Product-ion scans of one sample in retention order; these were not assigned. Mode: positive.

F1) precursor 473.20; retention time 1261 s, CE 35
{137.09, 215}
{181.20, 34}
{189.17, 55}
{206.99, 999}
{225.04, 204}
{231.11, 76}
{248.99, 224}
{266.02, 32}
{297.18, 37}
{400.29, 54}
{413.30, 42}
{426.41, 34}
{427.33, 72}
{428.64, 40}
{429.27, 204}
{436.24, 68}
{437.24, 72}
{441.10, 61}
{454.24, 498}
{455.02, 809}
{456.16, 34}
{464.34, 33}

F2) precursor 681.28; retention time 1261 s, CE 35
{255.29, 17}
{259.13, 66}
{273.37, 12}
{283.34, 11}
{301.20, 235}
{313.21, 32}
{319.26, 356}
{337.22, 380}
{344.99, 47}
{347.23, 15}
{512.13, 22}
{524.09, 67}
{613.03, 13}
{627.29, 13}
{630.29, 17}
{631.18, 233}
{637.37, 14}
{645.15, 999}
{648.68, 44}
{649.40, 98}
{663.17, 879}
{664.21, 11}

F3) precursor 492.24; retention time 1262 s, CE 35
{175.18, 194}
{191.18, 255}
{207.21, 154}
{208.19, 74}
{209.21, 294}
{227.19, 474}
{276.27, 87}
{277.22, 93}
{294.28, 95}
{330.27, 94}
{389.30, 108}
{421.26, 145}
{439.11, 208}
{442.13, 92}
{456.52, 282}
{457.18, 295}
{460.21, 196}
{463.79, 107}
{473.34, 196}
{474.33, 999}
{475.27, 203}
{483.06, 132}

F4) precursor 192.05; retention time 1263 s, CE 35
{146.08, 56}
{174.00, 999}

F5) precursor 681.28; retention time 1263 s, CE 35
{259.23, 68}
{283.33, 13}
{301.19, 252}
{313.12, 46}
{319.29, 359}
{337.21, 398}
{345.23, 31}
{347.31, 11}
{415.09, 11}
{480.24, 21}
{512.08, 52}
{524.21, 85}
{613.13, 13}
{621.32, 15}
{627.37, 15}
{631.11, 278}
{637.41, 19}
{645.20, 999}
{648.09, 15}
{649.20, 161}
{663.19, 988}
{664.06, 12}

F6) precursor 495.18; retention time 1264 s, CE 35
{245.22, 22}
{247.14, 15}
{271.17, 16}
{289.22, 76}
{391.23, 16}
{409.41, 93}
{433.38, 34}
{451.31, 999}
{476.44, 12}
{477.22, 16}

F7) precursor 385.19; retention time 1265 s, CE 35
{137.07, 15}
{205.13, 23}
{223.17, 999}
{349.37, 11}
{367.17, 34}
{368.17, 13}

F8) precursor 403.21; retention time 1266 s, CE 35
{133.12, 29}
{217.33, 12}
{229.28, 14}
{235.15, 14}
{253.17, 24}
{322.28, 54}
{324.25, 14}
{331.22, 18}
{339.47, 14}
{340.25, 26}
{341.26, 33}
{343.25, 14}
{349.18, 95}
{350.18, 39}
{358.23, 12}
{359.27, 35}
{367.19, 226}
{368.26, 247}
{385.23, 999}
{386.20, 307}

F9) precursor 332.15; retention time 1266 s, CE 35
{122.01, 112}
{131.14, 12}
{133.07, 119}
{147.14, 23}
{151.15, 22}
{175.19, 68}
{193.17, 337}
{211.04, 354}
{286.20, 22}
{296.23, 39}
{297.10, 64}
{314.37, 628}
{315.16, 999}
{323.23, 10}

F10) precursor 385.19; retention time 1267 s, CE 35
{137.07, 13}
{205.25, 20}
{223.13, 999}
{367.25, 16}

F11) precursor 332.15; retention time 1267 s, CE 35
{122.03, 108}
{131.18, 17}
{133.11, 126}
{147.22, 33}
{151.05, 25}
{175.12, 66}
{193.17, 361}
{211.10, 384}
{286.20, 20}
{296.28, 54}
{297.18, 64}
{314.33, 615}
{315.17, 999}

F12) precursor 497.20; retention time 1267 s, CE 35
{227.13, 15}
{243.10, 10}
{245.20, 29}
{249.19, 24}
{271.10, 31}
{287.24, 17}
{289.18, 114}
{393.36, 13}
{411.38, 149}
{435.37, 63}
{453.29, 999}
{479.28, 66}

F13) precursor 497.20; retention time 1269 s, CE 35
{227.16, 13}
{245.19, 29}
{249.29, 24}
{271.18, 29}
{287.11, 15}
{289.11, 115}
{393.40, 12}
{411.30, 126}
{435.38, 62}
{453.32, 999}
{479.27, 58}

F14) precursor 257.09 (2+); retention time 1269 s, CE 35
{121.07, 88}
{133.20, 71}
{135.04, 129}
{139.05, 271}
{153.11, 117}
{173.11, 353}
{191.21, 334}
{196.09, 119}
{201.05, 133}
{205.08, 87}
{209.13, 400}
{214.11, 163}
{222.22, 113}
{226.21, 64}
{227.03, 228}
{229.14, 839}
{235.07, 95}
{244.89, 999}
{248.23, 334}
{287.04, 89}
{304.92, 383}
{391.06, 65}

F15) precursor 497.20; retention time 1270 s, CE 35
{227.13, 11}
{245.19, 24}
{249.19, 24}
{271.19, 33}
{287.22, 13}
{289.22, 127}
{393.36, 14}
{411.31, 134}
{435.39, 61}
{453.35, 999}
{479.24, 61}

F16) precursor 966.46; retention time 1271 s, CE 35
{528.45, 104}
{759.67, 235}
{763.19, 879}
{880.51, 633}
{896.65, 420}
{906.82, 331}
{930.53, 560}
{934.25, 389}
{937.77, 640}
{948.47, 785}
{952.99, 999}

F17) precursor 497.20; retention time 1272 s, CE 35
{227.15, 15}
{243.22, 12}
{245.21, 28}
{249.34, 24}
{271.17, 28}
{287.24, 17}
{289.15, 123}
{393.41, 11}
{411.34, 140}
{435.32, 57}
{453.32, 999}
{479.36, 61}

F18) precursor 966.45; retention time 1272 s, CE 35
{296.34, 54}
{450.50, 323}
{489.49, 194}
{508.37, 87}
{510.83, 103}
{584.69, 111}
{614.91, 349}
{706.23, 310}
{758.60, 450}
{764.14, 235}
{790.68, 133}
{860.15, 659}
{869.64, 353}
{873.43, 42}
{902.19, 217}
{904.60, 313}
{907.74, 125}
{934.33, 637}
{940.34, 387}
{948.38, 999}

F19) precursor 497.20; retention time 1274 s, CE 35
{227.16, 17}
{243.16, 10}
{245.19, 28}
{249.19, 22}
{271.15, 27}
{287.22, 15}
{289.23, 132}
{393.42, 19}
{411.34, 139}
{435.28, 69}
{453.28, 999}
{479.30, 55}

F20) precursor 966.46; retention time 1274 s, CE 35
{444.64, 373}
{491.04, 592}
{541.47, 360}
{552.60, 758}
{601.39, 630}
{659.30, 473}
{681.93, 576}
{760.74, 393}
{788.90, 438}
{820.63, 628}
{833.23, 351}
{848.15, 370}
{857.54, 469}
{859.92, 464}
{909.71, 988}
{915.59, 663}
{921.78, 314}
{922.38, 940}
{940.39, 432}
{948.35, 999}
{951.42, 368}
{952.64, 452}

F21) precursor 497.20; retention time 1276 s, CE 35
{227.09, 16}
{245.15, 28}
{249.31, 23}
{271.22, 24}
{287.19, 15}
{289.18, 103}
{393.34, 37}
{411.29, 116}
{435.28, 56}
{453.31, 999}
{479.26, 65}

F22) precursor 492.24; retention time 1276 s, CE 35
{208.53, 138}
{209.30, 991}
{227.18, 163}
{294.26, 146}
{302.00, 109}
{308.16, 123}
{312.36, 116}
{368.16, 194}
{421.08, 109}
{439.31, 205}
{448.22, 233}
{449.37, 169}
{456.52, 206}
{457.19, 531}
{460.17, 180}
{461.21, 366}
{464.76, 103}
{474.29, 999}
{475.11, 917}
{476.06, 188}
{476.80, 106}
{483.55, 169}

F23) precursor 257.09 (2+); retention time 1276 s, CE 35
{121.05, 107}
{135.14, 131}
{139.21, 228}
{153.09, 96}
{173.05, 250}
{191.15, 263}
{196.16, 200}
{201.11, 119}
{205.13, 249}
{209.26, 415}
{214.22, 263}
{220.15, 217}
{222.10, 149}
{226.26, 211}
{227.11, 245}
{229.08, 824}
{235.12, 186}
{239.13, 154}
{244.94, 788}
{248.11, 999}
{287.07, 276}
{305.01, 382}

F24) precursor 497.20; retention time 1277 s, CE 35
{227.14, 12}
{245.19, 17}
{249.31, 25}
{271.27, 24}
{289.18, 88}
{393.37, 75}
{411.41, 94}
{435.35, 35}
{453.30, 999}
{479.32, 43}

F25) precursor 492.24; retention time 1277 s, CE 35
{209.22, 414}
{210.24, 208}
{227.16, 118}
{276.31, 109}
{277.28, 97}
{294.26, 187}
{317.07, 101}
{330.34, 139}
{331.28, 220}
{368.24, 98}
{408.64, 98}
{447.38, 114}
{448.29, 107}
{457.19, 287}
{458.22, 221}
{460.15, 160}
{461.31, 450}
{474.29, 999}
{475.18, 757}
{476.20, 311}
{483.14, 121}
{483.86, 157}

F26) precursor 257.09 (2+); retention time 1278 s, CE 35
{135.16, 78}
{139.11, 153}
{153.13, 98}
{173.18, 175}
{191.11, 195}
{196.14, 112}
{198.12, 78}
{201.11, 94}
{205.07, 342}
{209.33, 245}
{214.20, 272}
{220.14, 340}
{222.18, 139}
{226.18, 307}
{227.09, 183}
{229.11, 525}
{235.02, 158}
{239.19, 184}
{244.90, 486}
{248.13, 999}
{287.00, 286}
{304.98, 223}

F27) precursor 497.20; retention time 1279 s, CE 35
{227.15, 12}
{245.23, 21}
{249.24, 22}
{271.17, 21}
{289.22, 66}
{393.33, 83}
{411.35, 75}
{435.35, 34}
{453.28, 999}
{479.42, 36}

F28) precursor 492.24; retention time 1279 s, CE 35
{209.29, 255}
{210.28, 260}
{276.29, 102}
{294.39, 247}
{295.38, 87}
{312.46, 185}
{331.29, 212}
{346.39, 93}
{347.24, 104}
{352.22, 89}
{373.30, 90}
{431.33, 95}
{447.32, 107}
{449.27, 130}
{457.33, 131}
{458.01, 118}
{461.21, 182}
{474.35, 999}
{475.27, 808}
{476.12, 125}
{477.05, 116}
{483.86, 255}

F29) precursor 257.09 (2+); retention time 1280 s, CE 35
{139.16, 140}
{173.08, 161}
{191.10, 197}
{196.16, 99}
{198.20, 84}
{201.10, 105}
{205.15, 325}
{209.24, 249}
{213.45, 111}
{214.13, 246}
{220.15, 370}
{222.25, 147}
{226.26, 299}
{227.14, 208}
{229.17, 440}
{235.03, 210}
{239.16, 181}
{244.93, 377}
{248.23, 999}
{287.12, 304}
{304.92, 236}
{307.21, 81}

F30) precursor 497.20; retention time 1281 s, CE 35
{227.15, 12}
{243.12, 10}
{245.14, 19}
{249.20, 25}
{271.12, 21}
{287.29, 12}
{289.21, 76}
{393.30, 95}
{411.35, 87}
{435.35, 49}
{453.28, 999}
{461.03, 10}
{479.21, 66}

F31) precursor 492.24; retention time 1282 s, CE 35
{209.30, 162}
{210.20, 202}
{259.40, 91}
{276.34, 100}
{294.40, 134}
{312.51, 94}
{330.28, 151}
{331.38, 231}
{347.07, 200}
{373.36, 117}
{417.12, 87}
{443.03, 92}
{447.26, 108}
{449.25, 245}
{456.46, 106}
{457.49, 124}
{458.22, 123}
{461.21, 249}
{474.33, 538}
{475.39, 999}
{476.90, 148}
{483.64, 170}

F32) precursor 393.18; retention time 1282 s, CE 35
{125.16, 11}
{127.09, 48}
{144.95, 13}
{149.06, 60}
{150.07, 22}
{167.11, 12}
{230.99, 167}
{247.06, 12}
{248.95, 999}
{260.30, 16}
{265.20, 17}
{266.68, 24}
{278.97, 22}
{280.05, 15}
{331.10, 16}
{338.59, 23}
{339.30, 69}
{357.04, 155}
{374.21, 176}
{374.91, 667}

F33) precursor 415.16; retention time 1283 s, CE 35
{167.20, 19}
{185.18, 12}
{201.08, 10}
{227.20, 80}
{243.20, 162}
{271.15, 18}
{287.16, 892}
{329.23, 62}
{353.37, 22}
{371.23, 999}
{397.33, 12}

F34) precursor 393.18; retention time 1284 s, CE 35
{127.04, 55}
{145.07, 13}
{148.97, 53}
{150.05, 15}
{167.05, 16}
{231.00, 163}
{247.20, 12}
{249.03, 999}
{264.95, 22}
{266.74, 26}
{279.05, 14}
{280.03, 14}
{331.36, 14}
{338.66, 13}
{339.27, 60}
{356.30, 23}
{357.07, 135}
{373.82, 62}
{374.85, 808}

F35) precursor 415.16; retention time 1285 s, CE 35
{167.13, 13}
{227.14, 68}
{243.11, 138}
{271.22, 13}
{287.13, 859}
{289.24, 10}
{329.34, 54}
{353.31, 22}
{371.25, 999}

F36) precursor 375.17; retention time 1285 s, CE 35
{125.10, 62}
{127.06, 74}
{193.24, 96}
{211.23, 516}
{217.24, 122}
{230.95, 72}
{235.19, 325}
{243.16, 363}
{244.18, 75}
{245.24, 999}
{246.18, 230}
{249.03, 120}
{253.13, 83}
{271.15, 50}
{299.23, 51}
{313.23, 101}
{321.15, 127}
{339.18, 450}
{356.52, 222}
{357.23, 654}
{365.62, 47}
{366.36, 56}

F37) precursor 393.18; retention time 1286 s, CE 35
{187.12, 360}
{235.27, 122}
{248.95, 82}
{250.10, 85}
{253.18, 83}
{263.20, 238}
{271.19, 131}
{281.26, 182}
{287.14, 105}
{290.02, 131}
{322.43, 113}
{331.49, 82}
{333.30, 113}
{348.38, 128}
{349.98, 99}
{358.29, 78}
{362.17, 89}
{375.14, 170}
{376.10, 999}
{377.44, 492}
{378.40, 151}
{384.89, 622}

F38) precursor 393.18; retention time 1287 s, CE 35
{125.07, 16}
{126.95, 50}
{145.10, 14}
{149.04, 106}
{150.10, 40}
{167.09, 32}
{212.97, 15}
{231.02, 181}
{247.23, 14}
{248.94, 999}
{261.24, 13}
{264.83, 19}
{266.26, 11}
{266.95, 14}
{279.07, 37}
{280.16, 26}
{331.21, 23}
{339.07, 90}
{356.99, 162}
{374.15, 161}
{374.80, 753}
{376.29, 11}

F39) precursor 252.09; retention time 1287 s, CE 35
{85.96, 77}
{104.03, 640}
{105.07, 18}
{131.02, 30}
{149.09, 19}
{192.10, 65}
{234.08, 999}

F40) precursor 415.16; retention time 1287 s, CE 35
{167.27, 14}
{227.18, 72}
{243.21, 162}
{271.17, 16}
{287.13, 806}
{289.25, 10}
{329.23, 49}
{353.22, 17}
{371.29, 999}
{397.22, 23}

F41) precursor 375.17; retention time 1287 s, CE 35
{109.09, 94}
{125.03, 117}
{126.96, 156}
{193.08, 108}
{211.12, 780}
{217.19, 201}
{231.04, 131}
{235.13, 444}
{243.17, 364}
{244.46, 91}
{245.20, 943}
{246.32, 205}
{249.04, 219}
{299.25, 182}
{312.12, 125}
{313.26, 121}
{321.24, 169}
{331.26, 131}
{339.21, 619}
{356.57, 279}
{357.26, 999}
{366.12, 141}

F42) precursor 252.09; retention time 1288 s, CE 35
{86.04, 80}
{103.99, 754}
{105.02, 27}
{131.07, 36}
{134.14, 24}
{149.03, 20}
{192.10, 70}
{234.10, 999}
{235.10, 111}

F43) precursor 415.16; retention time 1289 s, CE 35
{167.24, 18}
{227.21, 72}
{243.08, 132}
{271.12, 19}
{287.11, 643}
{289.25, 20}
{302.35, 16}
{329.27, 76}
{353.22, 34}
{369.33, 13}
{371.21, 999}
{373.09, 18}
{396.48, 31}
{397.26, 51}
{398.51, 13}
{405.83, 17}

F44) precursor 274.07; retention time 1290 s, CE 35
{196.18, 30}
{230.12, 999}
{256.18, 18}

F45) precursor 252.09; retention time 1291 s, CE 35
{85.97, 75}
{103.97, 650}
{105.04, 19}
{131.06, 32}
{134.14, 115}
{149.09, 16}
{192.11, 60}
{193.21, 11}
{234.04, 999}
{235.00, 88}

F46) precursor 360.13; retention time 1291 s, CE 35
{105.01, 155}
{108.10, 28}
{127.07, 526}
{144.95, 127}
{161.15, 414}
{171.13, 26}
{185.18, 174}
{189.07, 936}
{203.10, 499}
{212.29, 42}
{230.86, 999}
{248.04, 633}
{249.01, 302}
{265.59, 36}
{266.19, 484}
{272.22, 33}
{288.97, 646}
{307.06, 678}
{324.52, 60}
{325.14, 471}
{342.14, 67}
{351.22, 109}

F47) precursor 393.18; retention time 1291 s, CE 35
{149.12, 589}
{150.11, 327}
{167.10, 228}
{223.14, 123}
{231.13, 111}
{238.12, 207}
{248.95, 429}
{279.03, 138}
{280.09, 176}
{281.21, 125}
{295.24, 285}
{313.17, 404}
{347.32, 143}
{356.99, 195}
{360.17, 314}
{361.15, 211}
{374.64, 999}
{375.26, 659}
{376.29, 188}
{377.25, 116}
{383.45, 218}
{384.35, 147}

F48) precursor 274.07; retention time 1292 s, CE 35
{156.06, 11}
{196.23, 67}
{230.09, 999}
{231.14, 13}
{256.24, 41}
{259.21, 17}
{265.38, 11}
{274.34, 12}

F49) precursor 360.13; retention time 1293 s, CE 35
{105.04, 190}
{108.08, 34}
{127.01, 513}
{145.04, 142}
{161.14, 427}
{185.10, 195}
{189.08, 999}
{203.13, 586}
{212.16, 39}
{213.08, 26}
{221.15, 26}
{230.40, 348}
{231.13, 694}
{248.09, 759}
{248.94, 277}
{266.08, 585}
{288.98, 707}
{306.44, 62}
{307.10, 661}
{324.94, 522}
{342.16, 77}
{351.18, 150}

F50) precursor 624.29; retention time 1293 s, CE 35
{191.21, 286}
{209.19, 518}
{227.21, 118}
{271.24, 157}
{272.27, 106}
{327.20, 105}
{345.19, 322}
{353.28, 75}
{363.12, 77}
{380.87, 168}
{421.30, 310}
{439.07, 766}
{448.29, 84}
{456.39, 145}
{457.14, 999}
{474.92, 262}
{571.15, 185}
{580.07, 119}
{588.30, 68}
{589.11, 132}
{605.26, 100}
{606.32, 539}

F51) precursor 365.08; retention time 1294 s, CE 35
{166.98, 38}
{185.10, 20}
{189.27, 25}
{227.19, 170}
{253.16, 12}
{261.05, 10}
{271.07, 351}
{279.15, 135}
{303.35, 24}
{314.28, 22}
{319.35, 23}
{321.16, 999}
{329.01, 21}
{341.54, 11}
{342.39, 11}
{346.48, 46}
{347.22, 64}
{348.33, 10}
{355.37, 27}
{356.28, 19}

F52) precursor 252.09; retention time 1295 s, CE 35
{85.98, 14}
{87.96, 38}
{103.96, 95}
{115.95, 44}
{134.04, 958}
{135.01, 35}
{206.03, 34}
{234.12, 999}
{235.10, 104}

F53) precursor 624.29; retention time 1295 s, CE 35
{191.27, 358}
{209.21, 515}
{227.23, 64}
{271.17, 138}
{272.17, 91}
{327.18, 144}
{341.16, 69}
{345.05, 306}
{353.24, 99}
{363.08, 104}
{380.90, 139}
{395.26, 65}
{421.15, 370}
{439.06, 970}
{456.48, 366}
{457.19, 999}
{474.89, 233}
{571.28, 168}
{580.16, 128}
{589.21, 247}
{605.24, 77}
{606.39, 550}

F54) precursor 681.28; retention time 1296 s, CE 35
{255.15, 31}
{256.27, 15}
{259.18, 74}
{283.27, 11}
{301.21, 251}
{313.25, 39}
{319.17, 386}
{337.19, 412}
{345.07, 41}
{347.28, 22}
{474.18, 10}
{492.36, 16}
{524.23, 89}
{613.19, 19}
{621.36, 23}
{631.14, 209}
{637.30, 11}
{645.13, 829}
{649.22, 183}
{663.18, 999}
{664.29, 19}

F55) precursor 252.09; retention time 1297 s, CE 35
{88.04, 36}
{104.02, 18}
{115.99, 48}
{134.06, 999}
{135.10, 32}
{206.20, 29}
{234.12, 979}
{235.11, 125}

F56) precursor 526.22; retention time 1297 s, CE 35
{345.21, 13}
{353.34, 19}
{466.30, 10}
{494.21, 999}
{498.27, 23}
{508.25, 15}

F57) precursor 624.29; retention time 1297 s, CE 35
{191.12, 277}
{209.25, 459}
{227.13, 129}
{271.16, 113}
{272.28, 101}
{327.04, 124}
{345.14, 263}
{362.98, 73}
{380.98, 111}
{395.39, 88}
{421.15, 208}
{439.11, 659}
{448.26, 65}
{456.95, 999}
{462.34, 64}
{474.99, 177}
{562.54, 81}
{571.15, 124}
{580.31, 290}
{589.20, 111}
{592.31, 102}
{606.26, 543}

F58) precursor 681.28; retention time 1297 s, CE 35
{255.15, 25}
{256.19, 13}
{259.23, 80}
{283.21, 13}
{301.19, 279}
{313.24, 38}
{319.20, 443}
{337.18, 487}
{345.12, 51}
{347.27, 23}
{474.32, 13}
{524.24, 72}
{542.37, 12}
{621.15, 17}
{630.58, 34}
{631.20, 228}
{637.32, 21}
{645.16, 999}
{645.84, 12}
{649.19, 205}
{663.15, 862}
{664.22, 18}

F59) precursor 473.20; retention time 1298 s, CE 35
{149.10, 17}
{189.15, 15}
{203.01, 36}
{207.20, 144}
{225.26, 77}
{249.28, 75}
{292.79, 17}
{293.41, 37}
{311.23, 999}
{353.12, 24}
{383.34, 20}
{410.76, 23}
{411.37, 177}
{413.17, 104}
{427.21, 49}
{428.49, 14}
{429.37, 68}
{437.08, 39}
{441.32, 26}
{454.15, 49}
{455.20, 197}
{463.88, 31}

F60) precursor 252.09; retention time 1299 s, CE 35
{87.96, 41}
{116.03, 51}
{134.07, 999}
{135.06, 35}
{205.96, 34}
{234.08, 914}
{235.17, 128}

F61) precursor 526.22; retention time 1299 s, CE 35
{345.28, 10}
{353.24, 20}
{494.19, 999}
{498.22, 19}

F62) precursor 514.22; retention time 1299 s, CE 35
{373.40, 16}
{482.22, 999}
{496.31, 121}

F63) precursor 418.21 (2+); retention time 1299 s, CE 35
{221.12, 229}
{256.19, 16}
{334.74, 125}
{337.39, 27}
{355.25, 31}
{356.68, 51}
{364.39, 30}
{373.05, 71}
{374.38, 77}
{380.25, 321}
{381.65, 130}
{382.65, 999}
{386.28, 29}
{396.22, 762}
{398.20, 16}
{399.74, 62}
{400.68, 353}
{402.23, 78}
{540.36, 32}
{599.24, 15}
{631.30, 135}
{663.10, 220}

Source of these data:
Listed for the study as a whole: Medicago truncatula, blank sample
Instrument: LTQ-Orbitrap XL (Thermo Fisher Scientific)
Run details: treatment: 34S-labeled; organism: Medicago truncatula; cultivar: Jemalong A17; tissue: shoot
Dataset: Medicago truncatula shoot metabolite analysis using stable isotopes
